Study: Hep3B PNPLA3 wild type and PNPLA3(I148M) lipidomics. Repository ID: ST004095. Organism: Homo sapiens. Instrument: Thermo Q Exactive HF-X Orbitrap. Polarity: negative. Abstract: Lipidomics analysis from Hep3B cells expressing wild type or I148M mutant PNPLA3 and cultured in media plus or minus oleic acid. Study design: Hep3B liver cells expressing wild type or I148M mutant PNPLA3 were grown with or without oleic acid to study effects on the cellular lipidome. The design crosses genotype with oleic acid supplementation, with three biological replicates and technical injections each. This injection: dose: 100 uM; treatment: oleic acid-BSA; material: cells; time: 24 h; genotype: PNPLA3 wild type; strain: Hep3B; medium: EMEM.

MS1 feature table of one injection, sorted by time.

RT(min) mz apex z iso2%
22.17 859.5880 1.5e5 1 23
22.17 777.6344 6.4e4 1 -
22.17 1095.8531 5.6e4 1 -
22.17 811.5825 4.5e4 - -
22.18 763.6044 8.8e4 1 -
22.18 769.5711 5.9e4 1 -
22.18 742.6326 4.3e4 - -
22.22 248.9724 4.0e5 - -
22.22 249.0357 9.4e4 - -
22.23 242.9946 4.2e4 - -
22.24 241.9961 1.2e5 - -
22.24 446.9059 1.1e5 - -
22.24 297.1530 1.0e5 - -
22.24 674.9345 6.9e4 - -
22.24 469.9130 5.9e4 - -
22.24 498.1532 5.5e4 - -
22.24 775.7915 5.2e4 - -
22.24 803.8225 4.9e4 - -
22.24 469.4261 4.5e4 - -
22.24 203.9285 4.2e4 - -
22.24 650.6535 4.2e4 - -
22.26 374.9066 1.5e5 - -
22.26 470.9721 1.5e5 - -
22.26 538.9596 1.3e5 - -
22.26 514.8931 9.5e4 - -
22.26 606.9475 9.4e4 - -
22.26 444.8910 5.2e4 - -
22.26 376.9036 4.6e4 - -
22.27 248.8880 1.4e5 - -
22.29 249.0297 1.1e5 - -
22.29 401.9255 5.6e4 - -
22.29 248.9360 5.4e4 - -
22.29 740.8474 4.3e4 - -
22.31 273.9805 5.6e4 - -
22.32 274.9767 2.1e5 - -
22.32 536.8839 2.0e5 - -
22.33 477.1614 2.1e5 - -
22.33 572.9246 6.8e4 - -
22.33 410.9515 6.3e4 - -
22.33 248.9843 5.5e4 - -
22.33 248.9315 5.2e4 - -
22.35 250.1088 8.8e4 - -
22.35 247.8197 7.8e4 - -
22.35 229.9055 4.6e4 - -
22.36 249.0328 1.4e5 - -
22.36 578.8689 9.1e4 - -
22.36 214.3677 6.3e4 - -
22.38 512.8784 4.7e4 - -
22.38 762.7791 4.5e4 - -
22.39 510.8810 1.1e5 - -
22.39 248.8914 9.3e4 - -
22.39 646.8567 5.7e4 - -
22.39 528.9308 4.9e4 - -
22.41 478.1632 1.5e5 - -
22.41 296.8927 8.7e4 - -
22.41 810.9099 4.3e4 - -
22.47 480.1636 1.9e5 - -
22.47 485.1649 9.6e4 - -
22.59 861.5924 4.3e4 - -
22.69 481.3324 1.0e5 - -
22.69 248.8914 5.4e4 - -
22.71 214.3676 6.1e4 - -
22.75 248.8848 6.8e4 - -
22.75 513.4336 5.2e4 - -
22.80 714.8446 5.1e4 - -
22.98 249.0355 4.3e4 - -
23.01 214.3681 6.1e4 - -
23.09 770.5742 7.2e4 - -
23.11 685.5061 5.9e4 1 -
23.13 812.5854 4.8e4 - -
23.13 840.6215 4.5e4 - -
23.14 1029.8726 9.0e4 1 -
23.15 781.6080 4.3e4 - -
23.17 860.5908 1.6e5 - -
23.17 1095.8534 1.1e5 1 -
23.19 777.6342 1.0e5 - -
23.22 212.9105 3.6e5 - -
23.22 214.3708 6.3e4 - -
23.22 687.4851 4.6e4 - -
23.23 843.5928 1.3e5 - -
23.23 695.6553 7.2e4 - -
23.25 859.5878 2.7e5 - -
23.25 710.6499 1.4e5 - -
23.25 769.5705 1.3e5 - -
23.25 649.5111 5.7e4 - -
23.27 761.6047 6.5e4 - -
23.27 597.5469 6.0e4 - -
23.31 582.5305 7.1e4 - -
23.31 315.2539 4.6e4 - -
23.31 615.5029 4.5e4 - -
23.31 295.9512 4.4e4 - -
23.32 1028.8695 2.5e5 - -
23.32 609.5585 1.3e5 - -
23.32 249.0302 9.8e4 - -
23.32 541.4645 5.0e4 - -
23.32 469.4261 4.3e4 - -
23.34 467.4468 3.6e5 1 -
23.34 453.4314 3.5e5 1 7
23.34 439.4156 3.2e5 1 -
23.34 1011.8710 1.2e5 - -
